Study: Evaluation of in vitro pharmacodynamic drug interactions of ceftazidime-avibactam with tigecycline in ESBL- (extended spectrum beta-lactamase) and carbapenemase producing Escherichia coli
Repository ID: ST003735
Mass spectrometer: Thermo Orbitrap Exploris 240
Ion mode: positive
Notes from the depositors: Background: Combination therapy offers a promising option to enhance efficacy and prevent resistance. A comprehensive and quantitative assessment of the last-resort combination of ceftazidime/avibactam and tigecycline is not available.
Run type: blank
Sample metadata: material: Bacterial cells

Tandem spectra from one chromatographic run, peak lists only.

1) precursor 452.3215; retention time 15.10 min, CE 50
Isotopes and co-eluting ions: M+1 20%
51.1921[34];
76.8625[33];
85.7910[34];
89.0594[49];
91.1999[37];
120.4457[34];
138.3202[34];
173.0992[35];
228.4267[100];
313.2567[33]

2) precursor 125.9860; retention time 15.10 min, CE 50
58.8123[51];
59.7579[53];
70.9806[56];
84.9595[100]

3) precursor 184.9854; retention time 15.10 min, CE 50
51.0855[79];
59.1605[85];
59.5924[100];
64.7509[83];
93.2393[82];
113.5381[97]

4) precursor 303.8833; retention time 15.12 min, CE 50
58.0650[36];
91.0541[100];
212.2376[19];
222.9886[4]

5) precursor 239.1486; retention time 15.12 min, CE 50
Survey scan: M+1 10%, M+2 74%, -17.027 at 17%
50.2493[12];
65.9815[11];
89.0685[12];
102.1963[12];
224.1251[12];
228.4171[100]

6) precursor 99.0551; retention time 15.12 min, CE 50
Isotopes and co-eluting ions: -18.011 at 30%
55.4883[49];
66.8206[53];
93.2026[52];
94.3801[54];
99.0554[100]

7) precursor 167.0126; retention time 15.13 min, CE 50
46.0450[31];
84.9598[38];
121.0841[100];
139.1231[75]

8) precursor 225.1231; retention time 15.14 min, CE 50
58.0652[100];
84.0444[73];
86.0966[71];
168.0691[71];
225.1268[51]

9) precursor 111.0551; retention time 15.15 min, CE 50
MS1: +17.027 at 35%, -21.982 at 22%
40.9507[30];
41.9945[26];
83.0603[44];
111.0552[100]

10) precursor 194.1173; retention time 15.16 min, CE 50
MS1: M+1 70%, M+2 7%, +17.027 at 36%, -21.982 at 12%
58.0649[26];
77.8846[15];
107.0492[26];
135.0441[100];
194.1176[36]

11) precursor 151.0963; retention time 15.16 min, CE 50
54.9580[82];
68.9281[89];
69.0546[100];
70.8964[91]

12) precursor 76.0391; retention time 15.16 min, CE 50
53.9198[100]

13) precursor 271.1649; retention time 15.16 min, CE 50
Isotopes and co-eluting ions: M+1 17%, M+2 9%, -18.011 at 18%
52.4771[39];
63.0073[42];
70.0654[48];
85.6690[46];
107.3778[46];
116.1828[41];
120.2797[56];
228.4064[100]

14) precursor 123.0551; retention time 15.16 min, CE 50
84.6045[23];
95.5878[24];
111.2132[26];
123.0554[100]

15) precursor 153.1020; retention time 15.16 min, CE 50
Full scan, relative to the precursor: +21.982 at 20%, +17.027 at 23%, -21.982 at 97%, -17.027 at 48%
48.9491[98];
53.9975[78];
85.1196[69];
153.1027[100]

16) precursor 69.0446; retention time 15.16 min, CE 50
47.8841[11];
64.0095[11];
67.3874[10];
69.0446[100]

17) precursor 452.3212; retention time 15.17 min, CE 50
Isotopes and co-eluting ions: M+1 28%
53.0467[74];
62.9835[90];
75.9417[88];
155.0702[100];
256.8194[88]

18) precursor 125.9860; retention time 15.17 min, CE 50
40.8628[88];
42.2313[93];
44.0755[100];
50.6980[92]

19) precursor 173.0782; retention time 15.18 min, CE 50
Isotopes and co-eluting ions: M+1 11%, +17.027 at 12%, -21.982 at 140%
48.4104[100];
84.2423[100]

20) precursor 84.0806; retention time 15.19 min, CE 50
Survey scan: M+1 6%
56.0494[22];
84.0807[100]

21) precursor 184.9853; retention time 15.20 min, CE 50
41.9016[95];
49.8530[94];
51.8496[98];
71.2663[92];
73.9066[100];
117.9911[100]

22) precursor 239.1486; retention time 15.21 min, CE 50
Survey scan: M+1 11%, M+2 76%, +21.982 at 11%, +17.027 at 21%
56.9655[13];
68.0116[17];
74.7150[14];
216.5121[14];
218.7446[15];
228.4098[100]

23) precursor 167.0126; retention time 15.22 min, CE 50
70.0907[36];
121.0843[100];
124.8379[30];
152.9907[32]

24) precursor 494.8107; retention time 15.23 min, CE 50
52.5223[15];
53.2526[14];
65.8596[14];
73.1571[14];
95.2965[17];
177.0315[13];
228.4182[100];
313.8668[17]

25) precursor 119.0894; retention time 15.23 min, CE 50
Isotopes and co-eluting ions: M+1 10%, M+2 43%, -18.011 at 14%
46.0323[63];
58.0384[60];
73.0839[77];
119.0895[100]

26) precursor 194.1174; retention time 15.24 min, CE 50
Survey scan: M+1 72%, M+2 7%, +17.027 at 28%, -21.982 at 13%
47.0669[24];
58.0653[47];
107.0492[30];
135.0441[100];
194.1182[36]

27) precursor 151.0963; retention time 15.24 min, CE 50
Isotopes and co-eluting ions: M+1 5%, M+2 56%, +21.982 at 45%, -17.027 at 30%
46.9185[86];
74.9177[100];
137.9733[99]

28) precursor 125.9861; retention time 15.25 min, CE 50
56.9390[42];
71.9406[47];
84.9596[100]

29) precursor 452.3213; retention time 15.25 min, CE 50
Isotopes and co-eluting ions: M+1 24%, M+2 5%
57.6481[26];
65.8729[25];
75.4598[28];
189.4996[23];
212.8564[28];
228.4086[100]

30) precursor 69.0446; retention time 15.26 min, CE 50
40.2844[12];
69.0447[100]

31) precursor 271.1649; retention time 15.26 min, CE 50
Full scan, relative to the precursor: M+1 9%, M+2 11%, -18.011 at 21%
53.6427[40];
66.6690[39];
74.4422[31];
87.3874[36];
88.0521[30];
112.0759[39];
115.0843[34];
118.4722[31];
182.2462[33];
228.4035[100]

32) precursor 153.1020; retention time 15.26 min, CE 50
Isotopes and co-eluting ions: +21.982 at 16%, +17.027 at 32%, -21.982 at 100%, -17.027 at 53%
50.1621[88];
55.9400[96];
67.6209[99];
69.1926[91];
90.7561[98];
94.4561[90];
96.3441[88];
105.9902[82];
117.1758[100]

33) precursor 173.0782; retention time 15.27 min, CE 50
67.1154[96];
118.1279[92];
121.8213[97];
131.0657[100];
158.2252[99]

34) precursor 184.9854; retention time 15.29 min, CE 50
43.2235[69];
52.7023[75];
67.9197[80];
75.4300[84];
79.5809[100];
94.3249[80];
173.2412[99]

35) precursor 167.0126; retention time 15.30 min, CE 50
40.2972[22];
40.5024[24];
46.6071[27];
73.5565[26];
84.9601[33];
100.8090[29];
103.6365[30];
106.4478[29];
121.0842[100]

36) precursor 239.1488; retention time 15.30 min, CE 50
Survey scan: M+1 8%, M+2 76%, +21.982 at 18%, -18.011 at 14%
53.1094[45];
59.0888[41];
86.4112[41];
94.6866[37];
228.4076[100];
228.4348[47]

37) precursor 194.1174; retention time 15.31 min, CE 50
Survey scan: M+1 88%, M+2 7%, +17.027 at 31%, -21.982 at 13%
107.0494[28];
134.1488[20];
135.0440[100];
194.1164[37]

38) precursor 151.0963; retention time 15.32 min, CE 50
41.1218[86];
45.2457[83];
53.9927[91];
103.8635[95];
105.8659[100]

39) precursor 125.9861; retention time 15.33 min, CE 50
58.4669[42];
63.2419[44];
64.5926[40];
74.6046[48];
75.5789[42];
80.2220[39];
84.9596[100];
107.2121[39]

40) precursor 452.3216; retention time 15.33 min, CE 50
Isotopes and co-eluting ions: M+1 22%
72.8990[76];
107.0151[87];
158.2024[91];
164.7974[100];
231.2589[86]

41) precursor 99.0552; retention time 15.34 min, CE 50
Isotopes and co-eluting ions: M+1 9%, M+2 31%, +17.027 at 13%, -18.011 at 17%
40.0101[59];
40.4382[64];
42.5850[64];
45.4487[67];
81.3902[61];
99.0555[100]

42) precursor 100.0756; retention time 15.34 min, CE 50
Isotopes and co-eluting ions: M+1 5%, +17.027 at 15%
56.0495[25];
100.0755[100]

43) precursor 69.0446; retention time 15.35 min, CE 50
40.1130[9];
41.3289[10];
44.7559[10];
69.0447[100]

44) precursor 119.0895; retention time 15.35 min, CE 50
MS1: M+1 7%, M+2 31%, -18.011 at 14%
73.0843[94];
83.8280[58];
109.9663[79];
119.0897[100]

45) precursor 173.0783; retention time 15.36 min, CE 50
42.0887[83];
54.5725[98];
107.3978[100]

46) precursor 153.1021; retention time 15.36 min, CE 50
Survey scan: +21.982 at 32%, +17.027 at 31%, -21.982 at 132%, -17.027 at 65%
48.7453[84];
60.9465[83];
97.5338[100];
116.1196[81];
153.1034[98]

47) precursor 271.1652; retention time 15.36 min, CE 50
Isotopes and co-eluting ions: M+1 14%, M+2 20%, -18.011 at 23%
72.3628[14];
93.8093[16];
103.5886[17];
103.5977[15];
122.2599[16];
125.1969[13];
228.4236[100]

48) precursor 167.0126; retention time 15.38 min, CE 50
45.8918[43];
62.4583[48];
71.7500[47];
72.8651[45];
84.9598[61];
94.6218[46];
121.0846[100];
139.1237[48]

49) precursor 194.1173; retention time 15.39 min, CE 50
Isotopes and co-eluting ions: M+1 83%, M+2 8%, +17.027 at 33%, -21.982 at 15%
58.0651[33];
68.0763[20];
107.0491[34];
135.0440[100];
194.1176[30]

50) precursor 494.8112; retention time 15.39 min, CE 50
54.1139[18];
70.0572[18];
72.3021[17];
73.6012[17];
75.8678[17];
98.7064[21];
163.2349[20];
168.9735[22];
228.4227[100]

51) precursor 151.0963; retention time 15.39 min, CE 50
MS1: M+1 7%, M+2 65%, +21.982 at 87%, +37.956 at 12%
41.5251[82];
42.2473[98];
45.8337[77];
82.8435[81];
103.2862[85];
108.4928[100]

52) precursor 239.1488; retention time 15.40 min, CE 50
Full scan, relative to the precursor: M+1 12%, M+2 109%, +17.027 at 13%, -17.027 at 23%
52.8636[51];
55.3761[53];
57.0273[47];
75.4957[50];
77.1522[52];
80.6917[55];
97.1456[53];
133.9152[57];
197.5098[56];
228.4238[100]

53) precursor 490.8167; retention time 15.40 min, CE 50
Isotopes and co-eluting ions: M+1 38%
109.0175[78];
142.8475[91];
261.7756[90];
338.0134[100];
375.6687[79];
415.1610[88]

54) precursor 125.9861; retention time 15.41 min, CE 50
56.0498[87];
68.0012[85];
84.9598[100];
94.9656[99]

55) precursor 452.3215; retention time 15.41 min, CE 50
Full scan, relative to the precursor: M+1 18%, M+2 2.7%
54.2516[38];
89.0600[69];
95.7914[37];
109.3533[40];
155.0707[52];
228.4308[100]

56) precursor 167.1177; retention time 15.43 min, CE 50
45.9860[29];
70.0647[34];
84.9597[36];
121.0843[100];
167.1174[37]

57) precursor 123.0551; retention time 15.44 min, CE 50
41.6471[21];
72.6924[23];
123.0556[100]

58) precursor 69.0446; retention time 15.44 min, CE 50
45.3976[9];
50.2513[9];
53.8184[10];
69.0447[100]

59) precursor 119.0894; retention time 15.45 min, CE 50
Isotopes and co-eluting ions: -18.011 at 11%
49.0185[79];
50.3087[70];
69.7990[70];
73.0837[100]

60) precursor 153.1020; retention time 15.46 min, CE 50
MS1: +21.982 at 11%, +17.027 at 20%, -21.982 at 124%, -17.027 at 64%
40.4858[59];
50.1986[62];
55.5355[58];
153.1025[100]

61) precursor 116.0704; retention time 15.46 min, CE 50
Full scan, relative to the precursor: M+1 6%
70.0650[100];
116.0705[21]

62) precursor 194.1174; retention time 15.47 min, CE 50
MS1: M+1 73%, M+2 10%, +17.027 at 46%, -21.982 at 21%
58.0651[42];
107.0493[43];
135.0443[100];
194.1173[31]

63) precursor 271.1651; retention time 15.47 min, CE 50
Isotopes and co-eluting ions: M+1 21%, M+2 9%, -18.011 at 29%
51.0409[93];
63.9810[93];
78.1121[97];
98.1220[100]

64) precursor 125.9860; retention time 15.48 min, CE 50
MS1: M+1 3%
62.0786[66];
62.3518[78];
68.9314[63];
80.5420[62];
84.9599[100];
86.2793[59]

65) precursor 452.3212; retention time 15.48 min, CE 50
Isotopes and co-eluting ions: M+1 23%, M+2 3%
90.8860[74];
128.8709[77];
135.1591[81];
149.1201[84];
155.0701[100];
179.2016[79]

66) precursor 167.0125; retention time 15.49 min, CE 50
52.6852[31];
84.9595[32];
121.0842[100]

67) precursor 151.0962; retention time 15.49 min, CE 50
49.9010[100];
72.8979[100];
136.8225[93];
148.8882[92]

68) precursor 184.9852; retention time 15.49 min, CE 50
55.9522[100];
73.8263[90]

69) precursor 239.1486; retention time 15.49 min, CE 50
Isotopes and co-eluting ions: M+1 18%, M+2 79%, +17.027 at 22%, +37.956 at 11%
66.0917[18];
118.8167[17];
164.4268[19];
197.1213[18];
228.4165[100]

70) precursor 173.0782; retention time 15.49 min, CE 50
66.3953[94];
72.6161[100]

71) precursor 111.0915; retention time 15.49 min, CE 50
83.0599[31];
111.0917[100]

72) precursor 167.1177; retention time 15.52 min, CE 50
50.5817[25];
51.3517[29];
69.6223[27];
84.9593[36];
107.3952[29];
121.0842[100]

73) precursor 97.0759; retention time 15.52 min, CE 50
46.3159[22];
97.0761[100]

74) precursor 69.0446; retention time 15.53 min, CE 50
54.5305[10];
63.7544[11];
69.0447[100]

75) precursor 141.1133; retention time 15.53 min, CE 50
54.1237[37];
72.0809[100];
99.3064[41];
111.3272[37]

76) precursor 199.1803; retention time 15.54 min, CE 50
44.9103[63];
51.4277[68];
54.8520[73];
56.5308[77];
63.7056[67];
74.0965[100];
93.3805[75];
93.6929[64];
97.3934[65];
101.5453[62];
104.0357[75];
192.6766[66]

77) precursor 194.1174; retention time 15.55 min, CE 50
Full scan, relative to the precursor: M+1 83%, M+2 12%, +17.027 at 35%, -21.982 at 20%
50.5773[21];
58.0651[31];
63.4702[22];
135.0447[100];
152.3249[22];
194.1178[27]

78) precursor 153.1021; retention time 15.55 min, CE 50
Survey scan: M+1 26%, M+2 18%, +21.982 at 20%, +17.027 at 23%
43.5708[60];
55.6897[56];
66.0841[55];
99.4442[57];
153.1018[100]

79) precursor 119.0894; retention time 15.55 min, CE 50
49.4410[66];
49.7449[67];
102.0909[75];
119.0891[100]

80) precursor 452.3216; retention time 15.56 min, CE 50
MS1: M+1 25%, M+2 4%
89.0596[100];
164.1141[76];
205.9830[71];
283.3361[77]

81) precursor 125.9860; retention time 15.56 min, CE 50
84.9594[100];
110.3648[38];
114.8845[43]

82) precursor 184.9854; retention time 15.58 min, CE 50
56.0115[95];
68.0100[100];
108.3579[94];
165.5795[97]

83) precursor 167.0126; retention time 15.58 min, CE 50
42.3870[29];
59.1478[27];
63.1438[26];
121.0845[100];
139.1231[48]

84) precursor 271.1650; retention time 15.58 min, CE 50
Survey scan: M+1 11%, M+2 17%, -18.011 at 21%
54.1400[36];
100.1343[36];
112.8749[39];
142.3768[39];
201.4317[37];
228.4202[100]

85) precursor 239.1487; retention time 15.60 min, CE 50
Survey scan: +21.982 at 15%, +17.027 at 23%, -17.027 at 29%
53.2284[23];
65.9108[25];
72.6064[22];
94.5886[22];
100.2150[27];
109.7042[21];
122.5443[24];
156.0169[22];
228.4051[100];
228.4366[42]

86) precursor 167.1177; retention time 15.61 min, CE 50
53.9065[32];
82.0858[33];
92.0401[33];
121.0843[100];
139.1227[42];
167.1181[40]

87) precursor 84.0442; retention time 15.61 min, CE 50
56.0494[90];
84.0446[100]

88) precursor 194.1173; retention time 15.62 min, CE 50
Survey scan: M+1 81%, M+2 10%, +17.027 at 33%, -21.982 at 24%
58.0652[46];
107.0495[42];
135.0443[100];
194.1163[69]

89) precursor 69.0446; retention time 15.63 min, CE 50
69.0446[100]

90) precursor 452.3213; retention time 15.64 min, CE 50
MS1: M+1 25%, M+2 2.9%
51.1644[16];
51.1672[19];
110.3910[21];
167.8707[23];
203.3052[24];
227.8969[19];
228.4115[100];
240.4651[18];
288.3308[18]

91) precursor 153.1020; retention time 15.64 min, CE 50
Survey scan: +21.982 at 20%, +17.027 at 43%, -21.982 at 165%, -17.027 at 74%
94.1267[92];
95.1116[88];
112.0979[100];
153.1028[88]
